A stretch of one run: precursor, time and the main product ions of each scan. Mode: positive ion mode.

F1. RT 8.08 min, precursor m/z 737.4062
150.985 (3), 369.206 (9), 370.211 (3), 390.289 (3), 391.189 (100), 391.294 (4), 392.192 (25), 393.192 (13)

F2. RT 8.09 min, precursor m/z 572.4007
117.089 (31), 157.105 (25), 175.129 (29), 255.156 (18), 313.194 (51), 331.208 (40), 369.207 (24), 371.236 (37), 389.251 (78), 390.249 (31), 429.288 (22), 447.290 (100), 503.320 (19), 505.334 (53), 506.341 (24), 563.372 (29), 569.315 (52), 570.323 (42)

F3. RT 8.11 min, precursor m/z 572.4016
115.077 (20), 117.090 (80), 233.176 (26), 299.195 (33), 313.198 (36), 316.180 (22), 331.208 (42), 369.213 (21), 389.251 (68), 390.256 (25), 391.185 (20), 407.240 (23), 447.292 (100), 448.299 (26), 505.332 (55), 506.340 (34), 563.371 (47), 569.313 (61)

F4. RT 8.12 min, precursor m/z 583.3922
117.090 (4), 158.078 (3), 165.090 (3), 172.097 (4), 211.097 (12), 212.101 (8), 273.164 (3), 301.139 (3), 313.201 (3), 371.233 (4), 389.251 (3), 391.186 (7), 445.317 (3), 505.338 (3), 521.310 (3), 537.514 (3), 581.326 (9), 583.394 (100)

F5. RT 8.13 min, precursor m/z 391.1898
103.054 (11), 110.067 (11), 119.087 (11), 120.079 (24), 120.098 (10), 150.977 (13), 153.085 (11), 168.066 (13), 173.077 (12), 223.004 (24), 249.177 (16), 271.091 (16), 294.792 (11), 311.184 (19), 345.275 (11), 389.255 (22), 389.302 (28), 391.188 (100)

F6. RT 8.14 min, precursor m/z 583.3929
85.028 (4), 97.023 (3), 158.094 (2), 191.022 (3), 211.095 (12), 211.139 (3), 233.187 (3), 236.826 (2), 254.096 (3), 271.114 (3), 273.114 (3), 279.192 (4), 329.256 (3), 447.295 (5), 448.294 (3), 563.374 (2), 581.332 (5), 583.393 (100)

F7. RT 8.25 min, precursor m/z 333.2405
77.942 (3), 83.020 (4), 95.081 (4), 109.101 (4), 136.112 (6), 137.134 (4), 150.093 (6), 152.109 (11), 153.127 (4), 154.085 (4), 165.100 (4), 187.944 (4), 194.083 (4), 195.088 (11), 215.091 (4), 224.128 (100), 263.164 (4), 331.215 (4)

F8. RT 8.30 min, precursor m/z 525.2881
132.990 (5), 162.903 (4), 172.101 (9), 243.132 (6), 252.880 (7), 252.981 (4), 254.100 (4), 316.113 (5), 321.839 (5), 322.871 (5), 348.083 (4), 368.245 (5), 385.181 (4), 390.984 (6), 410.444 (4), 522.588 (4), 523.317 (6), 525.289 (100)

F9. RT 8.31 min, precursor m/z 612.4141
157.065 (4), 194.100 (3), 215.131 (3), 244.995 (3), 303.147 (3), 312.726 (3), 321.151 (3), 327.232 (4), 331.203 (4), 413.179 (3), 447.300 (4), 447.389 (3), 448.291 (4), 554.423 (5), 563.375 (4), 580.850 (4), 607.890 (4), 612.413 (100)

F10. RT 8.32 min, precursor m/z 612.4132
47.005 (2), 118.953 (2), 184.890 (3), 186.122 (4), 229.154 (3), 255.156 (2), 275.204 (2), 281.105 (2), 309.234 (2), 375.306 (2), 389.251 (2), 447.302 (4), 448.292 (2), 505.412 (2), 579.337 (2), 583.128 (2), 605.371 (2), 612.414 (100)

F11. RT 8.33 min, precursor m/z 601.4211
117.091 (25), 163.115 (28), 176.142 (21), 205.118 (19), 267.122 (85), 268.125 (35), 313.198 (21), 323.187 (100), 324.188 (25), 331.207 (39), 389.252 (53), 390.255 (22), 415.178 (21), 447.291 (52), 487.316 (20), 505.335 (34), 527.300 (24), 563.379 (37)

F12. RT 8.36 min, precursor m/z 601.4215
117.091 (20), 163.111 (22), 175.131 (29), 219.171 (19), 267.122 (36), 313.200 (49), 323.185 (38), 389.250 (76), 391.260 (24), 416.178 (21), 447.293 (71), 448.295 (38), 503.316 (24), 505.333 (100), 506.337 (28), 561.360 (36), 563.374 (34), 564.377 (20)

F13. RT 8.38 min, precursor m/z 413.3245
81.067 (8), 84.041 (10), 102.052 (11), 104.050 (19), 107.965 (9), 120.089 (11), 130.056 (8), 133.032 (18), 139.998 (8), 155.989 (8), 161.130 (9), 172.060 (11), 229.092 (8), 251.065 (8), 283.075 (8), 320.290 (15), 366.295 (12), 413.325 (100)

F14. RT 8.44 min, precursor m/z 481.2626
107.048 (5), 109.064 (8), 124.936 (5), 133.065 (5), 150.134 (7), 179.104 (7), 181.118 (18), 181.220 (5), 184.888 (5), 208.133 (9), 236.126 (9), 253.127 (5), 274.917 (5), 279.086 (5), 352.163 (5), 462.436 (5), 479.247 (5), 481.265 (100)

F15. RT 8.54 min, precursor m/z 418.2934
107.950 (4), 110.072 (5), 131.053 (5), 149.137 (4), 156.031 (4), 165.095 (4), 171.136 (4), 175.135 (4), 188.094 (6), 230.138 (4), 296.676 (4), 306.169 (13), 306.207 (4), 307.174 (7), 362.236 (5), 370.189 (8), 416.209 (4), 418.293 (100)

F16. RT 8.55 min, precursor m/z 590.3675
173.100 (9), 207.136 (8), 216.139 (14), 234.149 (18), 235.133 (9), 244.132 (9), 249.109 (8), 262.142 (20), 280.153 (26), 281.157 (9), 354.225 (11), 416.204 (9), 418.217 (23), 478.240 (17), 530.344 (55), 531.353 (16), 588.344 (9), 590.365 (100)

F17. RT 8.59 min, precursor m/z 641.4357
184.892 (3), 244.169 (2), 255.155 (2), 331.205 (2), 357.236 (2), 389.258 (2), 397.350 (2), 447.292 (5), 455.192 (2), 505.332 (4), 563.373 (3), 564.372 (2), 603.402 (2), 604.797 (2), 621.413 (3), 623.570 (2), 633.527 (2), 641.436 (100)

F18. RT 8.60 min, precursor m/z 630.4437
117.091 (51), 175.135 (19), 255.155 (18), 313.199 (39), 331.206 (46), 371.239 (27), 389.251 (93), 390.256 (19), 391.254 (20), 447.292 (100), 448.298 (25), 505.335 (79), 506.338 (19), 561.358 (21), 563.379 (37), 564.373 (20), 621.421 (23), 622.420 (19)

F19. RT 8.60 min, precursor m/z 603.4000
129.938 (8), 172.098 (20), 193.091 (9), 223.144 (13), 239.093 (16), 333.142 (8), 334.137 (11), 361.213 (10), 404.886 (8), 409.272 (9), 431.247 (10), 521.394 (10), 522.396 (12), 543.375 (22), 544.381 (14), 560.401 (9), 601.419 (9), 603.399 (100)

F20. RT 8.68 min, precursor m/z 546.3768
151.075 (4), 190.119 (3), 201.080 (3), 202.107 (3), 217.125 (3), 225.076 (6), 258.148 (6), 265.066 (3), 276.157 (5), 322.129 (8), 377.201 (3), 378.216 (3), 434.250 (20), 435.254 (12), 436.264 (4), 475.285 (3), 489.315 (8), 546.376 (100)

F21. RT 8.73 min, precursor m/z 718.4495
195.002 (6), 316.167 (4), 334.165 (6), 434.180 (6), 486.288 (8), 487.296 (4), 523.468 (4), 546.304 (13), 547.311 (6), 598.409 (7), 606.322 (8), 658.427 (19), 659.432 (10), 660.437 (6), 715.449 (7), 715.532 (4), 716.441 (10), 718.452 (100)

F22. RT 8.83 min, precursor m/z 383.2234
106.094 (10), 119.086 (11), 132.100 (10), 141.002 (10), 143.002 (11), 159.101 (10), 165.068 (12), 176.984 (17), 177.981 (11), 194.969 (12), 214.230 (11), 233.085 (10), 240.007 (10), 254.153 (10), 272.820 (10), 349.309 (17), 368.083 (11), 383.224 (100)

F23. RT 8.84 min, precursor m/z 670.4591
233.182 (2), 238.169 (2), 256.209 (2), 324.188 (2), 331.215 (4), 343.205 (3), 389.251 (4), 389.321 (2), 391.289 (3), 421.264 (2), 435.285 (2), 447.292 (4), 505.335 (7), 561.363 (2), 563.370 (2), 608.462 (3), 621.430 (3), 670.457 (100)

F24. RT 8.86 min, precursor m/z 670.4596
162.906 (2), 172.095 (2), 309.232 (2), 321.274 (2), 331.206 (2), 372.243 (2), 387.240 (2), 389.251 (4), 421.257 (2), 505.334 (4), 506.341 (4), 551.508 (2), 563.377 (2), 622.420 (2), 661.113 (2), 667.412 (2), 668.395 (4), 670.460 (100)

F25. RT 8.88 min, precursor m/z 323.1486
115.970 (11), 123.117 (16), 153.983 (12), 172.097 (9), 174.086 (9), 188.965 (9), 227.985 (12), 230.004 (15), 233.046 (17), 236.142 (9), 245.997 (34), 248.013 (23), 260.014 (37), 278.022 (100), 284.297 (10), 290.024 (54), 308.033 (47), 309.041 (14)

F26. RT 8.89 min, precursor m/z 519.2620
88.095 (6), 114.091 (6), 130.086 (5), 133.084 (10), 213.076 (5), 240.108 (5), 251.050 (9), 289.202 (5), 307.117 (9), 308.110 (9), 363.177 (9), 364.174 (10), 419.236 (7), 467.834 (6), 485.382 (6), 500.378 (6), 517.331 (6), 519.263 (100)

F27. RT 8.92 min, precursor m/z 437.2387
95.085 (5), 146.980 (5), 152.116 (5), 154.046 (5), 172.095 (5), 184.892 (11), 199.009 (7), 205.189 (5), 227.142 (6), 228.940 (6), 235.126 (5), 243.884 (5), 259.246 (6), 315.189 (5), 346.218 (6), 435.224 (6), 435.332 (6), 437.239 (100)

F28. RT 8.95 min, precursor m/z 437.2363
95.085 (7), 121.059 (6), 137.127 (5), 149.128 (6), 183.149 (5), 184.894 (8), 186.107 (7), 233.154 (5), 249.114 (5), 272.061 (5), 301.216 (5), 322.917 (6), 327.230 (5), 383.322 (5), 397.255 (8), 424.026 (5), 435.306 (9), 437.235 (100)

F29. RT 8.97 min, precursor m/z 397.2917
81.068 (11), 101.054 (10), 105.072 (11), 107.086 (12), 116.979 (10), 126.919 (14), 133.104 (12), 151.148 (11), 158.997 (11), 175.004 (12), 176.997 (13), 210.126 (36), 213.049 (20), 215.149 (12), 226.958 (11), 248.122 (11), 381.317 (15), 397.291 (100)

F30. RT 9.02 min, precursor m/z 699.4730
95.090 (3), 117.087 (2), 158.078 (3), 159.140 (3), 184.885 (3), 186.119 (2), 295.116 (2), 296.151 (3), 331.731 (2), 370.180 (3), 389.254 (3), 448.300 (3), 449.298 (2), 505.340 (3), 563.372 (3), 577.518 (3), 603.538 (3), 699.474 (100)

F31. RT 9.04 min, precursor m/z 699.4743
99.075 (2), 186.125 (2), 195.001 (3), 243.172 (2), 248.906 (2), 283.255 (3), 389.251 (3), 437.270 (2), 447.286 (6), 502.092 (2), 505.330 (4), 563.378 (3), 564.371 (3), 621.414 (4), 670.149 (2), 675.609 (3), 680.475 (3), 699.475 (100)

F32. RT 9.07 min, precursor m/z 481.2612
125.105 (3), 133.067 (4), 145.111 (4), 172.096 (10), 177.159 (4), 180.922 (3), 184.887 (4), 189.076 (3), 193.115 (3), 194.078 (3), 207.100 (3), 234.001 (3), 343.226 (3), 367.691 (4), 433.285 (4), 458.271 (3), 479.268 (5), 481.261 (100)

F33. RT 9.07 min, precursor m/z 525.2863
95.084 (7), 158.962 (5), 175.006 (5), 184.888 (7), 185.082 (9), 203.069 (5), 235.130 (5), 240.862 (5), 252.875 (6), 309.104 (5), 342.777 (5), 421.495 (5), 435.373 (5), 466.293 (5), 522.599 (11), 523.272 (9), 523.442 (5), 525.290 (100)

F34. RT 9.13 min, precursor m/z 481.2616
109.050 (6), 125.110 (6), 128.954 (5), 157.130 (5), 171.035 (5), 172.096 (23), 179.065 (6), 184.885 (5), 198.137 (5), 204.181 (5), 222.889 (6), 231.019 (5), 249.173 (6), 283.081 (5), 341.226 (6), 394.217 (5), 397.841 (6), 481.261 (100)

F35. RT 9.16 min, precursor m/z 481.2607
140.071 (6), 166.057 (5), 172.103 (5), 173.108 (4), 177.085 (4), 179.066 (4), 235.213 (5), 254.102 (4), 273.094 (4), 284.808 (4), 292.132 (4), 319.283 (4), 334.270 (4), 344.387 (4), 345.062 (5), 434.398 (4), 479.256 (4), 481.262 (100)

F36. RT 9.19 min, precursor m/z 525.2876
95.046 (6), 107.093 (5), 136.111 (5), 148.063 (7), 183.070 (5), 184.889 (16), 221.064 (5), 246.899 (5), 254.104 (6), 276.071 (6), 278.972 (5), 343.237 (5), 365.191 (5), 371.034 (6), 522.598 (13), 523.281 (10), 523.591 (5), 525.288 (100)

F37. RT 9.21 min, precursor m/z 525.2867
147.044 (6), 158.091 (7), 158.967 (6), 165.062 (9), 184.889 (13), 190.898 (9), 192.135 (9), 208.105 (5), 221.103 (6), 240.083 (6), 264.120 (10), 307.192 (6), 309.129 (7), 319.237 (6), 446.206 (6), 522.593 (7), 523.598 (8), 525.287 (100)

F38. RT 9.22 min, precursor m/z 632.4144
50.060 (14), 87.043 (15), 211.040 (12), 234.150 (13), 244.134 (27), 266.140 (16), 293.169 (17), 308.148 (21), 417.347 (13), 436.286 (13), 516.324 (14), 520.280 (18), 523.252 (13), 570.381 (14), 572.387 (23), 629.300 (16), 630.392 (15), 632.418 (100)

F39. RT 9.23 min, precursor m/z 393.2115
87.045 (8), 90.972 (7), 97.099 (7), 107.085 (13), 121.100 (7), 149.022 (16), 165.166 (7), 167.152 (7), 177.008 (6), 183.111 (7), 185.887 (6), 195.176 (7), 273.097 (7), 319.138 (6), 325.171 (7), 391.194 (7), 391.282 (8), 393.210 (100)

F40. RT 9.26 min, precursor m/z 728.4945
90.972 (4), 108.089 (5), 157.101 (4), 158.088 (4), 159.140 (5), 175.132 (4), 184.887 (4), 195.001 (23), 311.117 (5), 331.208 (4), 353.775 (4), 447.317 (5), 505.404 (4), 537.491 (8), 538.487 (4), 559.483 (4), 672.476 (4), 728.496 (100)

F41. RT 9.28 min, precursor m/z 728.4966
158.076 (2), 175.131 (4), 184.885 (4), 195.004 (10), 254.101 (2), 306.169 (5), 337.165 (2), 394.161 (2), 537.489 (4), 563.377 (6), 621.419 (2), 667.522 (2), 671.471 (2), 672.443 (2), 721.596 (3), 726.480 (2), 726.656 (2), 728.495 (100)

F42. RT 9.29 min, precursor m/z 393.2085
109.106 (9), 119.078 (8), 124.120 (10), 133.102 (9), 137.078 (10), 149.020 (9), 158.081 (8), 172.096 (11), 177.127 (8), 184.888 (22), 279.188 (9), 288.262 (8), 313.253 (8), 349.228 (9), 371.083 (9), 391.195 (13), 391.274 (13), 393.209 (100)

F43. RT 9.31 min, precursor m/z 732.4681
195.003 (28), 260.165 (9), 293.169 (8), 306.168 (27), 324.184 (9), 500.299 (8), 537.491 (9), 539.492 (10), 569.321 (9), 672.443 (24), 673.444 (18), 728.493 (20), 728.996 (47), 729.499 (52), 730.000 (38), 730.138 (8), 730.448 (15), 732.462 (100)

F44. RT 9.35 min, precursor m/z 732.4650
195.003 (29), 249.114 (15), 260.164 (19), 288.162 (9), 302.144 (9), 304.149 (11), 306.171 (52), 367.192 (9), 384.203 (9), 559.462 (10), 620.339 (9), 672.439 (16), 728.497 (15), 729.000 (44), 729.497 (50), 730.450 (13), 730.496 (10), 732.467 (100)

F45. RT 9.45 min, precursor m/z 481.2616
81.074 (10), 95.086 (7), 97.070 (9), 97.101 (7), 114.054 (8), 159.115 (7), 172.098 (11), 179.074 (8), 189.161 (7), 209.141 (7), 219.118 (8), 295.204 (7), 344.265 (7), 371.792 (9), 457.985 (7), 479.332 (10), 479.408 (7), 481.260 (100)

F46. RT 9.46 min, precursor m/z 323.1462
153.985 (10), 184.890 (9), 186.008 (9), 200.976 (12), 201.023 (11), 215.038 (14), 227.984 (18), 230.002 (14), 230.984 (17), 245.997 (32), 248.010 (18), 251.127 (18), 260.012 (54), 278.022 (100), 290.021 (56), 308.032 (71), 309.034 (11), 323.145 (14)

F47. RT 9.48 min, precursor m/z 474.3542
184.884 (10), 184.909 (7), 184.982 (6), 193.195 (6), 205.156 (7), 233.767 (7), 250.100 (9), 251.047 (24), 275.081 (7), 307.111 (16), 307.151 (7), 361.190 (6), 362.231 (13), 363.169 (15), 363.235 (6), 364.232 (6), 471.436 (7), 474.356 (100)

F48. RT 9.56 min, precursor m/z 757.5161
115.077 (5), 218.160 (4), 284.809 (5), 321.094 (4), 332.205 (4), 389.254 (4), 427.302 (6), 429.280 (5), 453.339 (5), 505.329 (6), 563.379 (10), 564.374 (5), 621.417 (7), 665.361 (4), 680.661 (4), 689.323 (4), 754.574 (5), 757.514 (100)

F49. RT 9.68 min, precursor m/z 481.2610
125.136 (7), 172.098 (11), 184.886 (6), 216.171 (5), 249.157 (5), 250.118 (5), 254.104 (8), 273.136 (5), 274.934 (5), 277.262 (5), 285.313 (5), 334.983 (6), 343.152 (5), 396.177 (6), 421.356 (5), 441.336 (5), 479.246 (5), 481.262 (100)

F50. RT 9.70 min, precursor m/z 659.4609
184.849 (9), 223.182 (8), 276.121 (9), 280.818 (8), 310.175 (8), 333.143 (12), 335.234 (15), 353.199 (12), 417.269 (12), 418.281 (13), 466.331 (15), 532.211 (10), 547.328 (15), 599.445 (16), 600.440 (9), 656.475 (9), 657.448 (10), 659.460 (100)

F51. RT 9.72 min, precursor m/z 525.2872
90.972 (6), 109.104 (6), 114.046 (6), 151.105 (6), 172.095 (8), 173.083 (6), 182.893 (8), 184.889 (6), 190.896 (13), 252.889 (6), 354.198 (6), 359.203 (6), 385.699 (6), 460.802 (6), 461.369 (6), 522.593 (10), 523.262 (8), 525.287 (100)

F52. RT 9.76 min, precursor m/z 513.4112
86.060 (3), 130.087 (3), 137.094 (3), 197.119 (3), 254.868 (3), 255.065 (3), 256.216 (3), 270.243 (3), 284.816 (4), 287.250 (3), 289.782 (3), 337.177 (3), 363.171 (3), 387.971 (3), 389.377 (4), 467.382 (3), 500.908 (3), 513.411 (100)

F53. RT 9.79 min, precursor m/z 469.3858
119.081 (3), 131.085 (3), 163.978 (3), 172.100 (10), 184.890 (5), 186.109 (4), 192.848 (3), 244.128 (3), 252.974 (3), 254.100 (4), 282.814 (3), 302.175 (3), 383.224 (3), 403.818 (3), 442.323 (3), 466.536 (3), 467.352 (3), 469.387 (100)

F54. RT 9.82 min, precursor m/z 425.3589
126.112 (6), 127.036 (5), 137.129 (5), 145.074 (5), 159.112 (5), 184.891 (5), 188.999 (5), 189.092 (4), 202.073 (4), 204.917 (5), 205.193 (4), 270.149 (6), 275.121 (5), 366.206 (4), 377.174 (6), 394.181 (5), 419.066 (4), 425.359 (100)

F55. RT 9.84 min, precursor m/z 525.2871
115.059 (5), 120.986 (5), 148.986 (4), 149.130 (5), 168.894 (5), 190.902 (7), 214.098 (6), 216.919 (5), 217.157 (5), 243.895 (5), 247.043 (4), 421.393 (5), 438.285 (5), 455.343 (5), 479.276 (5), 522.601 (6), 523.270 (6), 525.287 (100)

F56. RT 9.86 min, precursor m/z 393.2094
105.068 (7), 109.112 (7), 149.022 (16), 158.083 (7), 158.967 (8), 164.919 (8), 168.061 (6), 172.093 (7), 184.888 (15), 191.033 (7), 196.105 (6), 222.203 (6), 225.054 (6), 251.128 (7), 312.303 (7), 348.011 (6), 349.229 (7), 393.209 (100)

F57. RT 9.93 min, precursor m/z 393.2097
90.980 (11), 91.055 (11), 101.064 (11), 133.074 (9), 149.024 (17), 150.055 (9), 150.982 (9), 158.080 (21), 193.126 (9), 216.127 (8), 230.083 (8), 261.269 (10), 272.139 (9), 279.271 (9), 327.105 (9), 391.183 (11), 391.278 (11), 393.209 (100)

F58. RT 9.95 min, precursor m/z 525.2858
107.023 (6), 140.074 (8), 172.099 (6), 184.889 (11), 186.108 (6), 299.132 (7), 312.124 (6), 328.135 (6), 343.226 (6), 354.984 (8), 383.897 (6), 430.006 (8), 438.855 (7), 461.451 (6), 478.815 (9), 516.812 (6), 523.270 (17), 525.287 (100)

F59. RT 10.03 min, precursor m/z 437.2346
87.045 (7), 121.098 (6), 135.118 (7), 136.058 (7), 158.101 (7), 184.886 (9), 187.113 (11), 190.901 (7), 212.901 (6), 214.179 (9), 267.145 (6), 268.117 (8), 269.085 (7), 276.948 (8), 356.188 (7), 389.295 (7), 435.223 (7), 437.234 (100)

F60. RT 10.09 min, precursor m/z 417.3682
87.041 (14), 123.114 (16), 149.022 (18), 173.071 (16), 187.143 (15), 191.178 (15), 206.151 (15), 230.179 (21), 243.209 (15), 260.112 (15), 279.188 (15), 282.149 (15), 301.158 (15), 343.233 (16), 369.278 (14), 415.212 (18), 415.353 (33), 417.373 (100)

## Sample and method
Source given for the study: environmental samples
Mass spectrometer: maXis
Preparation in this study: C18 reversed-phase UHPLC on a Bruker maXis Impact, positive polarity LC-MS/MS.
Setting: cave
Material: bacterial isolate
Dataset: Cave Bacteria Metabolic Profiling
Tags: Cave Bacteria
Repository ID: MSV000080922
